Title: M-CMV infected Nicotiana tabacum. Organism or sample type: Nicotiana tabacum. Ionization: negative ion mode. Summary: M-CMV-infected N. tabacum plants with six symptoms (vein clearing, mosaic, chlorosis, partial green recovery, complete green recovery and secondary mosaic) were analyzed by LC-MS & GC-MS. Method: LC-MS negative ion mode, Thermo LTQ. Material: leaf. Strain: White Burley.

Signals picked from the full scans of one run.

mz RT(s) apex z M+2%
608.9 39 3.5e3 - -
661.9 39 3.3e3 - -
586.9 39 3.2e3 - -
298.9 39 6.2e3 - -
622.1 39 6.1e3 - -
301.0 39 6.0e3 - -
439.9 39 5.6e3 - -
697.8 39 4.8e3 - -
699.9 39 4.8e3 - -
882.0 39 4.6e3 - -
761.8 39 4.5e3 - -
644.6 39 4.4e3 - -
740.8 39 4.3e3 - -
623.5 39 4.3e3 - -
709.4 39 4.2e3 - -
689.2 39 4.1e3 - -
567.9 39 4.1e3 - -
889.8 39 4.0e3 - -
843.5 39 3.9e3 - -
666.3 39 3.9e3 - -
975.8 39 3.8e3 - -
895.7 39 5.1e3 - -
152.1 39 4.9e3 - -
780.2 39 4.7e3 - -
579.0 39 4.5e3 - -
821.7 39 4.5e3 - -
967.4 39 4.4e3 - -
811.4 39 4.3e3 - -
848.5 39 4.2e3 - -
721.6 39 4.0e3 - -
694.1 39 3.5e3 - -
804.7 39 3.4e3 - -
697.1 39 3.1e3 - -
692.0 39 2.9e3 - -
485.6 40 5.7e3 - -
587.9 40 5.6e3 - -
977.9 40 5.4e3 - -
317.0 40 4.7e3 - -
768.9 40 4.1e3 - -
525.9 40 4.1e3 - -
632.2 40 3.8e3 - -
532.0 40 3.6e3 - -
959.7 40 3.3e3 - -
503.9 40 6.1e3 - -
284.3 40 6.0e3 - -
377.0 40 5.6e3 - -
511.1 40 5.5e3 - -
320.0 40 5.5e3 - -
343.0 40 5.4e3 - -
467.1 40 5.1e3 - -
330.9 40 5.1e3 - -
860.3 40 5.0e3 1 -
348.1 40 5.0e3 - -
597.9 40 4.9e3 - -
336.2 40 4.7e3 - -
806.9 40 4.6e3 - -
962.5 40 4.0e3 - -
902.2 40 4.0e3 - -
816.7 40 3.9e3 - -
875.2 40 3.9e3 - -
728.9 40 3.9e3 - -
835.7 40 3.8e3 - -
770.1 40 3.7e3 - -
917.3 40 3.7e3 - -
974.7 40 3.4e3 - -
933.9 40 2.4e3 - -
270.1 41 6.0e3 - -
842.7 41 5.6e3 - -
401.9 41 5.4e3 - -
240.1 41 5.1e3 - -
876.4 41 5.1e3 - -
84.9 41 5.0e3 - -
583.0 41 4.9e3 - -
528.1 41 4.7e3 - -
613.1 41 4.0e3 - -
529.0 41 3.8e3 - -
635.3 41 3.7e3 - -
236.2 41 3.0e3 - -
870.2 41 3.0e3 - -
783.0 41 2.9e3 - -
392.2 41 2.8e3 - -
889.5 41 2.7e3 - -
971.0 41 2.4e3 - -
799.0 41 2.3e3 - -
427.9 41 6.2e3 - -
342.0 41 6.2e3 - -
584.0 41 4.6e3 - -
552.1 41 4.5e3 - -
344.1 41 4.3e3 - -
561.9 41 3.1e3 - -
969.6 41 2.4e3 - -
94.1 41 2.1e3 - -
722.1 41 2.1e3 - -
724.0 41 2.0e3 - -
435.0 42 5.9e3 - -
434.2 42 5.7e3 - -
113.1 42 5.5e3 - -
462.1 42 4.7e3 - -
491.1 42 4.6e3 - -
390.0 42 4.3e3 - -
575.2 42 3.5e3 - -
313.0 42 3.5e3 - -
351.0 42 3.3e3 - -
476.2 42 3.3e3 - -
289.0 42 3.2e3 - -
673.5 42 2.2e3 - -
475.1 42 2.1e3 - -
397.9 42 5.1e3 - -
281.0 42 4.6e3 - -
500.1 42 3.3e3 - -
419.0 42 6.2e3 - -
382.0 42 6.1e3 - -
545.3 42 4.1e3 - -
485.2 42 3.0e3 - -
568.3 42 3.0e3 - -
304.1 42 2.8e3 - -
784.1 42 2.7e3 - -
662.0 42 2.6e3 - -
570.0 42 2.4e3 - -
307.1 42 2.3e3 - -
637.0 42 2.1e3 - -
652.9 42 1.8e3 - -
540.0 42 1.2e3 - -
582.0 43 4.1e3 - -
420.1 43 4.0e3 - -
496.9 43 3.6e3 - -
182.0 43 2.8e3 - -
534.9 43 2.3e3 - -
573.2 43 2.3e3 - -
127.1 43 6.1e3 - -
300.8 43 5.3e3 - -
256.4 43 4.8e3 - -
278.1 43 4.5e3 - -
204.2 43 4.1e3 - -
150.1 43 4.0e3 - -
194.1 43 3.0e3 - -
519.0 43 2.9e3 - -
592.2 43 2.7e3 - -
482.0 43 2.5e3 - -
139.0 43 2.3e3 - -
109.1 43 2.3e3 - -
400.1 43 2.2e3 - -
340.1 43 2.1e3 - -
560.1 43 2.1e3 - -
519.9 43 2.0e3 - -
502.0 43 2.0e3 - -
465.0 43 1.8e3 - -
80.3 43 1.5e3 - -
798.6 43 1.0e3 - -
299.0 44 5.9e3 - -
90.1 44 5.8e3 - -
205.0 44 5.0e3 - -
277.0 44 4.5e3 - -
493.9 44 3.8e3 - -
478.8 44 3.7e3 - -
155.1 44 3.6e3 - -
513.5 44 2.8e3 - -
251.0 44 2.6e3 - -
425.1 44 2.6e3 - -
300.2 44 2.5e3 - -
412.5 44 2.4e3 - -
346.0 44 2.3e3 - -
548.0 44 2.3e3 - -
457.9 44 2.1e3 - -
464.2 44 2.0e3 - -
541.0 44 2.0e3 - -
273.0 44 1.9e3 - -
539.0 44 1.9e3 - -
627.3 44 1.8e3 - -
603.6 44 1.8e3 - -
330.1 44 1.5e3 - -
717.9 44 1.2e3 - -
256.9 44 4.4e3 - -
303.0 44 3.8e3 - -
393.0 44 3.2e3 - -
399.0 44 3.0e3 - -
172.1 44 3.0e3 - -
494.9 44 2.9e3 - -
515.9 44 2.2e3 - -
496.1 44 2.1e3 - -
616.8 44 2.1e3 - -
468.8 44 2.0e3 - -
664.6 44 1.9e3 - -
593.1 44 1.9e3 - -
490.2 44 1.8e3 - -
499.2 44 1.4e3 - -
430.1 44 1.4e3 - -
492.8 45 5.3e3 - -
498.7 45 3.5e3 - -
639.9 45 2.7e3 - -
536.9 45 2.4e3 - -
548.9 45 2.2e3 - -
599.4 45 1.7e3 - -
652.2 45 1.7e3 - -
474.2 45 1.7e3 - -
510.0 45 1.6e3 - -
419.3 45 1.6e3 - -
686.1 45 1.5e3 - -
472.0 45 1.4e3 - -
552.6 45 4.8e3 - -
451.1 45 4.0e3 - -
536.0 45 3.7e3 - -
476.7 45 3.6e3 - -
202.0 45 3.0e3 - -
553.1 45 3.0e3 - -
633.0 45 2.7e3 - -
533.1 45 2.7e3 - -
290.1 45 2.6e3 - -
574.7 45 2.6e3 - -
376.1 45 2.1e3 - -
459.0 45 2.1e3 - -
296.2 45 2.0e3 - -
670.1 45 1.8e3 - -
655.1 45 1.8e3 - -
662.4 45 1.7e3 - -
556.1 45 1.7e3 - -
608.1 45 1.3e3 - -
352.9 46 4.7e3 - -
478.0 46 4.1e3 - -
452.5 46 3.6e3 - -
293.0 46 3.3e3 1 -
461.0 46 3.3e3 - -
276.3 46 3.3e3 - -
830.8 46 2.5e3 - -
489.0 46 2.4e3 - -
668.9 46 2.1e3 - -
537.9 46 2.1e3 - -
693.1 46 2.0e3 - -
472.9 46 1.8e3 - -
740.0 46 1.7e3 - -
639.3 46 1.3e3 - -
583.0 46 1.2e3 - -
334.9 46 5.2e3 - -
391.0 46 4.6e3 - -
291.0 46 4.2e3 - -
316.2 46 3.5e3 - -
477.1 46 2.7e3 - -
296.9 46 2.4e3 - -
295.0 46 2.4e3 - -
507.0 46 2.2e3 - -
640.5 46 1.6e3 - -
678.7 46 1.3e3 - -
484.8 46 1.3e3 - -
508.1 46 1.2e3 - -
459.4 46 1.1e3 - -
632.4 46 1.0e3 - -
159.1 47 5.5e3 - -
177.0 47 5.5e3 - -
361.7 47 2.5e3 - -
495.3 47 1.5e3 - -
520.3 47 9.5e2 - -
140.1 47 8.5e2 - -
302.0 47 4.4e3 - -
383.9 47 2.6e3 - -
572.4 47 9.2e2 - -
86.2 47 4.5e3 - -
204.1 48 4.9e3 - -
156.4 48 1.2e3 - -
362.1 48 1.8e3 - -
565.2 49 1.2e3 - -
515.2 49 1.2e3 - -
664.0 49 8.4e2 - -
567.2 49 7.5e2 - -
557.3 49 7.2e2 - -
387.1 49 4.7e3 - -
478.8 49 4.2e3 - -
421.0 49 3.8e3 - -
707.3 49 3.2e3 - -
759.2 49 2.5e3 - -
418.9 49 2.2e3 - -
528.2 49 1.9e3 - -
521.0 49 1.8e3 - -
550.0 49 1.6e3 - -
543.1 49 1.5e3 - -
524.7 49 1.5e3 - -
551.1 49 1.5e3 - -
501.0 49 1.1e3 - -
575.2 49 1.1e3 - -
381.1 49 1.1e3 - -
804.3 49 1.1e3 - -
788.9 49 1.1e3 1 -
642.0 49 9.3e2 - -
781.1 49 9.0e2 - -
814.1 49 8.4e2 - -
626.9 49 8.1e2 1 -
542.0 49 8.1e2 - -
844.3 49 7.4e2 - -
635.1 49 7.2e2 - -
422.1 50 4.7e3 - -
388.1 50 3.2e3 - -
462.8 50 3.0e3 - -
420.2 50 2.6e3 - -
496.6 50 2.1e3 - -
480.3 50 2.1e3 - -
745.2 50 2.0e3 1 -
496.0 50 1.4e3 - -
244.5 50 1.3e3 - -
546.0 50 1.1e3 - -
727.2 50 9.2e2 - -
577.6 50 9.1e2 - -
583.4 50 8.9e2 - -
682.5 50 7.6e2 - -
234.0 50 3.1e3 - -
110.2 50 9.8e2 - -
444.4 50 8.7e2 - -
130.1 51 3.6e3 - -
214.2 51 1.9e3 - -
391.0 51 1.3e3 - -
360.0 51 1.2e3 - -
270.5 51 9.1e2 - -
241.4 51 1.7e3 - -
257.1 51 8.6e2 - -
300.5 52 9.9e2 - -
665.1 52 1.4e3 - -
333.1 53 1.5e3 - -
373.0 53 1.2e3 - -
244.1 53 8.5e2 - -
376.2 53 7.5e2 - -
309.2 53 2.2e3 - -
661.2 53 1.1e3 - -
293.1 53 8.8e2 - -
316.7 53 7.9e2 - -
260.0 54 4.9e3 - -
326.0 54 1.1e3 - -
265.0 55 5.2e3 1 -
310.4 55 2.3e3 - -
251.7 55 8.2e2 - -
215.0 56 3.5e3 - -
312.1 56 1.1e3 - -
307.1 56 1.1e3 - -
374.9 56 9.0e2 - -
234.0 57 2.0e3 - -
350.2 57 1.1e3 - -
360.4 57 8.8e2 - -
250.9 57 1.5e3 - -
359.0 57 1.4e3 - -
80.4 57 1.0e3 - -
428.9 57 7.7e2 - -
351.1 57 7.6e2 - -
382.2 59 1.2e3 - -
296.3 59 1.6e3 - -
236.0 59 1.2e3 - -
282.5 59 7.4e2 - -
421.1 60 7.8e2 - -
327.2 61 5.7e3 1 -
503.3 61 1.1e3 - -
197.0 62 5.0e3 - -
395.1 62 4.2e3 1 13
243.1 62 1.0e3 - -
287.1 62 8.7e2 - -
305.1 62 1.2e3 - -
342.2 63 1.2e3 - -
370.6 63 1.1e3 - -
320.1 63 1.0e3 - -
293.1 63 8.5e2 - -
172.0 64 3.4e3 - -
368.6 64 1.2e3 - -
325.1 64 7.6e2 - -
302.9 64 4.6e3 - -
493.2 64 3.5e3 - -
359.2 64 3.5e3 1 26
477.3 64 2.7e3 - -
402.4 64 2.2e3 - -
235.0 64 2.1e3 - -
417.1 64 1.9e3 1 -
204.1 64 1.6e3 - -
551.3 64 1.4e3 - -
459.1 64 1.2e3 1 -
567.2 64 9.6e2 - -
402.8 64 2.6e3 - -
331.1 64 2.0e3 - -
338.2 64 1.3e3 - -
358.6 64 1.1e3 - -
685.3 64 9.5e2 1 -
535.3 64 7.9e2 - -
218.1 65 1.7e3 - -
206.0 65 1.6e3 - -
405.1 65 9.1e2 - -
202.1 65 2.0e3 - -
245.0 65 1.7e3 - -
268.1 65 1.5e3 - -
254.6 66 2.8e3 - -
373.1 66 2.7e3 1 -
297.1 66 2.2e3 1 -
228.2 66 1.0e3 - -
222.0 67 3.1e3 - -
989.1 67 7.7e2 1 -
192.0 68 7.9e2 - -
439.3 68 7.3e2 - -
503.2 68 2.6e3 1 -
259.1 68 1.1e3 - -
260.2 68 8.9e2 - -
291.0 69 7.3e2 - -
257.2 69 8.7e2 - -
267.1 70 5.7e3 1 -
330.1 70 3.0e3 - -
405.2 70 1.5e3 1 -
359.1 70 1.4e3 - -
156.2 70 1.4e3 - -
589.3 70 9.7e2 1 -
